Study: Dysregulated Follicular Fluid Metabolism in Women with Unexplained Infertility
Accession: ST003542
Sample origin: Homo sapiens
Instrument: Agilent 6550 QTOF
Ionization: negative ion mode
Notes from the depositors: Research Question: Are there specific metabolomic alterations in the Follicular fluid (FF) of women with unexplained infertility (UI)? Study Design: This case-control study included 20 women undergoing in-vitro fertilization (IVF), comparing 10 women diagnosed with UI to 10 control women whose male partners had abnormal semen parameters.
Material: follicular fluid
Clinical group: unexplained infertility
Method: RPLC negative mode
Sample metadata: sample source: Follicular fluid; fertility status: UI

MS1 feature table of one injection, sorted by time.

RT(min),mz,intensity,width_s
17.49,267.8422,8.2e2,12
17.49,157.9519,7.9e2,28
17.49,186.9107,7.9e2,33
17.49,124.9562,6.0e2,15
17.49,271.9036,5.7e2,77
17.49,148.8874,5.5e2,23
17.49,114.9509,5.2e2,42
17.49,188.9490,4.6e2,7
17.49,208.8401,3.6e2,12
17.49,126.9753,3.5e2,11
17.52,182.9500,3.1e3,31
17.52,228.9540,1.4e3,33
17.52,260.9252,9.8e2,15
17.52,252.8907,8.3e2,19
17.52,262.9292,7.8e2,13
17.52,248.9177,7.0e2,32
17.52,256.8191,6.5e2,15
17.52,214.8859,5.3e2,18
17.52,246.9947,3.8e2,23
17.52,110.9818,3.2e2,13
17.54,200.9160,2.7e3,35
17.54,176.9126,2.6e3,40
17.54,280.9315,2.2e3,57
17.54,256.9466,1.0e3,11
17.54,226.9543,9.8e2,23
17.54,200.9946,4.6e2,6
17.54,245.9665,4.6e2,20
17.54,261.8086,4.5e2,23
17.54,221.9220,4.3e2,9
17.54,118.9431,4.1e2,24
17.56,192.9272,4.4e3,41
17.56,158.9161,2.8e3,29
17.56,218.9251,2.8e3,33
17.56,210.8936,2.8e3,34
17.56,202.9559,2.4e3,40
17.56,208.8974,2.1e3,28
17.56,296.9435,1.4e3,25
17.56,152.8792,1.0e3,50
17.56,288.9086,5.0e2,17
17.56,292.8491,4.5e2,12
17.56,180.8537,4.1e2,10
17.56,100.9524,3.6e2,24
17.56,304.9188,3.5e2,10
17.56,206.8181,3.2e2,15
17.57,220.9220,4.8e3,46
17.57,172.9226,4.2e3,37
17.57,194.9237,2.2e3,39
17.57,210.9434,1.9e3,23
17.57,268.9073,1.3e3,42
17.57,192.8848,1.1e3,12
17.57,190.8867,9.5e2,31
17.57,276.8807,6.9e2,25
17.57,137.0200,6.7e2,39
17.57,266.8507,6.4e2,17
17.62,216.9174,1.1e3,82
17.62,278.9343,9.3e2,17
17.62,260.9219,9.1e2,6
17.62,286.8734,6.4e2,38
17.62,116.9470,6.0e2,22
17.62,356.9128,4.9e2,14
17.62,268.8454,4.3e2,15
17.62,224.8413,4.2e2,7
17.64,234.9269,4.4e3,121
17.64,230.9505,3.9e3,43
17.64,212.8896,1.6e3,40
17.64,250.8961,9.8e2,46
17.64,202.7983,6.7e2,43
17.64,298.9007,5.1e2,31
17.64,279.8515,4.6e2,20
17.64,328.8597,3.9e2,9
17.64,136.9437,2.8e2,7
17.65,158.9475,2.3e3,45
17.65,296.9023,1.5e3,30
17.65,186.8686,1.4e3,11
17.65,252.9378,1.3e3,44
17.65,154.9234,1.3e3,53
17.65,214.9218,1.1e3,32
17.65,288.8706,6.0e2,11
17.65,406.8969,5.9e2,14
17.65,372.9240,4.8e2,8
17.67,270.9032,3.5e3,47
17.67,232.9291,1.8e3,46
17.67,306.9303,8.6e2,28
17.67,192.8811,8.6e2,17
17.67,332.9126,6.1e2,6
17.69,312.9065,6.1e2,12
17.69,270.7916,5.9e2,16
17.69,170.8821,5.4e2,10
17.69,194.9854,5.3e2,24
17.69,175.9173,4.0e2,10
17.69,281.9330,3.6e2,12
17.72,348.8814,8.9e2,33
17.72,185.9476,4.8e2,30
17.72,178.8364,3.2e2,9
17.73,220.8417,1.3e3,94
17.73,276.8761,6.1e2,17
17.75,314.8705,5.7e2,8
17.75,214.9556,4.4e2,17
17.75,203.8307,3.7e2,20
17.75,102.9540,3.3e2,12
